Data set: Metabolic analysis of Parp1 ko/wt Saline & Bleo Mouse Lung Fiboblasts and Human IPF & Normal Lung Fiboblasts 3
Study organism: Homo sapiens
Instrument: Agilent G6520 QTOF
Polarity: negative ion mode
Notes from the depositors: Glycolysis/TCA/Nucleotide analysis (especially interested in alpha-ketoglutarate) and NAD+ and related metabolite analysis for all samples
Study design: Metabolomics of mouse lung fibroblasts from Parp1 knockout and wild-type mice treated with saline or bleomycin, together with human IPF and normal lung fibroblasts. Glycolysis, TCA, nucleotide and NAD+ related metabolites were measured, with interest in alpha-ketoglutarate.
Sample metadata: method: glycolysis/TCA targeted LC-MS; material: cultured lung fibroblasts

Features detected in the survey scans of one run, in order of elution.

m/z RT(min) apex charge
233.922 32.79 5.4e2 -
271.154 32.80 6.7e2 -
271.084 32.84 6.9e2 -
325.018 32.84 6.2e2 -
250.039 32.84 5.0e2 -
242.174 32.84 4.9e2 -
469.936 32.84 4.8e2 -
299.002 32.85 8.0e2 -
171.101 32.85 5.3e2 -
92.927 32.85 5.0e2 -
365.030 32.85 4.7e2 -
314.905 32.87 5.6e2 -
608.109 32.87 4.6e2 -
276.933 32.87 4.5e2 -
209.067 32.89 7.0e2 -
130.991 32.89 5.8e2 -
185.154 32.89 4.8e2 -
1034.988 32.92 7.1e2 -
234.004 32.92 4.9e2 -
187.098 32.94 4.7e2 -
174.987 32.95 9.1e2 -
173.956 32.95 7.3e2 -
968.998 32.97 7.7e2 -
176.989 32.97 7.5e2 -
303.230 32.97 4.8e2 -
332.920 32.97 4.7e2 -
223.023 32.99 6.4e2 -
177.038 32.99 6.3e2 -
347.006 32.99 5.8e2 -
1010.017 32.99 5.1e2 -
272.880 32.99 4.7e2 -
136.891 33.04 8.7e2 -
249.977 33.04 6.8e2 -
152.934 33.04 5.2e2 -
329.924 33.04 4.5e2 -
305.020 33.05 6.2e2 -
130.089 33.05 5.4e2 -
299.003 33.07 9.4e2 -
209.934 33.07 8.9e2 -
796.021 33.07 7.4e2 -
253.218 33.08 8.8e2 -
332.915 33.08 8.1e2 -
293.180 33.10 8.4e2 -
757.983 33.10 5.7e2 -
288.911 33.12 9.1e2 -
994.026 33.12 5.3e2 -
183.002 33.12 5.1e2 -
1007.993 33.13 7.0e2 -
436.087 33.13 4.5e2 -
347.010 33.15 5.8e2 -
233.926 33.15 5.3e2 -
234.921 33.17 6.3e2 -
981.676 33.17 4.7e2 -
339.028 33.17 4.6e2 -
417.073 33.18 7.7e2 -
999.014 33.18 7.7e2 -
271.157 33.18 6.5e2 -
603.958 33.18 5.9e2 -
608.101 33.18 5.4e2 -
199.167 33.18 4.9e2 -
1177.237 33.20 4.9e2 -
150.930 33.20 4.8e2 -
365.027 33.22 5.6e2 -
92.925 33.22 4.7e2 -
272.886 33.23 5.5e2 -
248.040 33.25 1.1e3 -
1176.235 33.25 7.4e2 -
199.169 33.25 7.2e2 -
209.935 33.25 6.1e2 -
340.997 33.25 5.5e2 -
1046.006 33.27 8.4e2 -
298.999 33.27 7.7e2 -
174.989 33.27 7.4e2 -
257.925 33.27 5.8e2 -
388.817 33.27 5.2e2 -
286.103 33.28 5.0e2 -
274.051 33.30 9.1e2 -
150.935 33.30 6.7e2 -
989.018 33.30 4.7e2 -
288.907 33.32 9.3e2 -
211.062 33.32 7.9e2 -
279.232 33.32 7.0e2 -
225.080 33.32 6.3e2 -
314.908 33.32 4.8e2 -
715.971 33.35 8.3e2 -
985.004 33.35 4.5e2 -
311.168 33.37 8.3e2 -
234.924 33.37 6.1e2 -
138.017 33.37 5.5e2 -
1005.010 33.37 4.6e2 -
357.928 33.38 8.1e2 -
1034.999 33.38 5.5e2 -
248.043 33.42 1.1e3 -
293.176 33.42 7.4e2 -
177.037 33.42 6.3e2 -
1006.982 33.42 6.2e2 -
325.015 33.42 5.7e2 -
316.063 33.43 5.2e2 -
331.915 33.43 4.7e2 -
435.086 33.45 1.0e3 -
174.956 33.48 1.1e3 -
314.903 33.48 7.0e2 -
715.977 33.48 6.5e2 -
233.924 33.48 5.1e2 -
235.183 33.50 1.1e3 -
253.216 33.50 9.4e2 -
223.020 33.50 4.6e2 -
1080.017 33.52 5.2e2 -
173.957 33.53 6.1e2 -
340.997 33.55 6.2e2 -
265.147 33.55 5.6e2 -
250.038 33.57 4.9e2 -
152.938 33.58 5.2e2 -
1007.999 33.60 8.9e2 -
982.303 33.60 7.3e2 -
262.057 33.60 5.8e2 -
181.000 33.60 5.1e2 -
984.994 33.60 4.9e2 -
288.910 33.62 8.2e2 -
796.029 33.62 6.1e2 -
151.052 33.62 5.9e2 -
593.973 33.62 5.1e2 -
417.070 33.63 6.8e2 -
757.976 33.63 6.2e2 -
313.907 33.63 4.6e2 -
469.942 33.65 5.6e2 -
257.920 33.65 4.6e2 -
897.016 33.67 7.8e2 -
449.096 33.67 5.7e2 -
882.019 33.67 4.6e2 -
130.086 33.68 8.1e2 -
339.029 33.68 4.9e2 -
269.245 33.70 9.1e2 -
715.971 33.71 6.9e2 -
176.985 33.73 6.2e2 -
305.250 33.73 4.5e2 -
288.912 33.75 7.4e2 -
174.956 33.75 5.9e2 -
314.910 33.75 5.7e2 -
136.935 33.76 8.1e2 -
209.933 33.76 7.7e2 -
250.037 33.76 6.7e2 -
1006.978 33.76 4.8e2 -
380.989 33.76 4.7e2 -
271.085 33.78 6.5e2 -
113.021 33.78 5.4e2 -
112.986 33.78 4.5e2 -
423.089 33.80 5.1e2 -
209.069 33.81 8.1e2 -
417.072 33.81 7.3e2 -
130.088 33.81 6.3e2 -
603.958 33.81 6.2e2 -
449.102 33.81 5.7e2 -
1036.063 33.81 4.7e2 -
332.917 33.83 6.2e2 -
173.954 33.85 5.7e2 -
305.018 33.86 8.0e2 -
249.974 33.86 7.0e2 -
279.233 33.88 6.4e2 -
234.001 33.88 5.4e2 -
325.016 33.90 7.0e2 -
234.006 33.90 5.4e2 -
272.881 33.90 5.1e2 -
152.934 33.91 9.1e2 -
269.243 33.91 7.0e2 -
303.228 33.93 5.1e2 -
211.064 33.93 5.1e2 -
858.985 33.93 4.8e2 -
253.218 33.95 7.9e2 -
177.037 33.95 7.7e2 -
187.095 33.95 5.6e2 -
177.041 33.98 7.2e2 -
173.958 34.00 8.4e2 -
271.158 34.00 5.7e2 -
235.180 34.01 8.6e2 -
994.028 34.01 6.9e2 -
709.932 34.01 4.5e2 -
171.101 34.03 7.8e2 -
262.063 34.03 6.0e2 -
298.999 34.05 8.2e2 -
1007.985 34.05 7.8e2 -
173.953 34.05 5.0e2 -
345.084 34.06 6.1e2 -
593.977 34.06 4.6e2 -
138.020 34.08 5.2e2 -
332.914 34.10 5.9e2 -
449.095 34.11 5.7e2 -
1080.009 34.11 4.9e2 -
978.975 34.13 9.8e2 -
286.104 34.13 6.2e2 -
183.003 34.13 5.8e2 -
274.049 34.15 6.8e2 -
150.933 34.15 6.3e2 -
314.904 34.16 6.5e2 -
225.077 34.16 5.8e2 -
136.934 34.18 6.6e2 -
257.924 34.18 6.3e2 -
130.993 34.18 5.0e2 -
757.982 34.20 6.8e2 -
325.015 34.20 6.3e2 -
